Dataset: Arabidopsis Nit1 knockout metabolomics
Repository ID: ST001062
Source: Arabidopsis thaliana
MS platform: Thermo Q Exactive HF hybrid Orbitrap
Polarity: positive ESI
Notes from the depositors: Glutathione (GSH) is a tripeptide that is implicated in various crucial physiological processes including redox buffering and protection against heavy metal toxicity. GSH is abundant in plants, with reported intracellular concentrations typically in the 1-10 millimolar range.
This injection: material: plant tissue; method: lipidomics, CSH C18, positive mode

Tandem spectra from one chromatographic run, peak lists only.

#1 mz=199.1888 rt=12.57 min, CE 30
**<5%** 80.948 / 82.945 / 74.096 / 100.076
**>20%** 199.189

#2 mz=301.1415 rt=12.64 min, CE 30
**<5%** 213.181
**>20%** 301.142

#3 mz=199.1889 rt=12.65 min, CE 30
**<5%** 80.948 / 82.945 / 74.097
**>20%** 199.189

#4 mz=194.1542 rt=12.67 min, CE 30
**<5%** 98.060
**>20%** 194.154

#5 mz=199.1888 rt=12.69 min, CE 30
**<5%** 80.948 / 74.097 / 82.945 / 100.076 / 83.086
**>20%** 199.189

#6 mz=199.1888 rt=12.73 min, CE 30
**<5%** 74.097 / 100.076 / 83.086 / 130.969
**>20%** 199.189

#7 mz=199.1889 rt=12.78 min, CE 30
**<5%** 74.096
**>20%** 199.189

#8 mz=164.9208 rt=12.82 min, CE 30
**5-20%** 148.087 / 107.060 / 124.086
**>20%** 164.919

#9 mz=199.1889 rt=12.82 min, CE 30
**<5%** 74.097
**>20%** 199.189

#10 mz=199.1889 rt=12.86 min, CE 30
**<5%** 74.096
**>20%** 199.189

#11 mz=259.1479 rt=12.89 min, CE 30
**>20%** 80.948 / 219.189 / 235.916

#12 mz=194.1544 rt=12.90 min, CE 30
**<5%** 135.044 / 104.070 / 98.060
**>20%** 194.154

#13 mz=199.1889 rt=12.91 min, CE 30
**<5%** 74.097
**>20%** 199.189

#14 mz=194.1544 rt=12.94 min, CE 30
**<5%** 135.044 / 98.060 / 104.070
**>20%** 194.154

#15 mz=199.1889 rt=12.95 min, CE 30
**<5%** 74.097
**>20%** 199.189

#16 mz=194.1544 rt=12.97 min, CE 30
**<5%** 98.060 / 104.071
**5-20%** 135.044
**>20%** 194.154

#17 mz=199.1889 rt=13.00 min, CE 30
**<5%** 74.097 / 83.085
**>20%** 199.189

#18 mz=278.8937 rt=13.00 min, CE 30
**<5%** 205.086 / 90.977
**>20%** 149.024 / 80.948
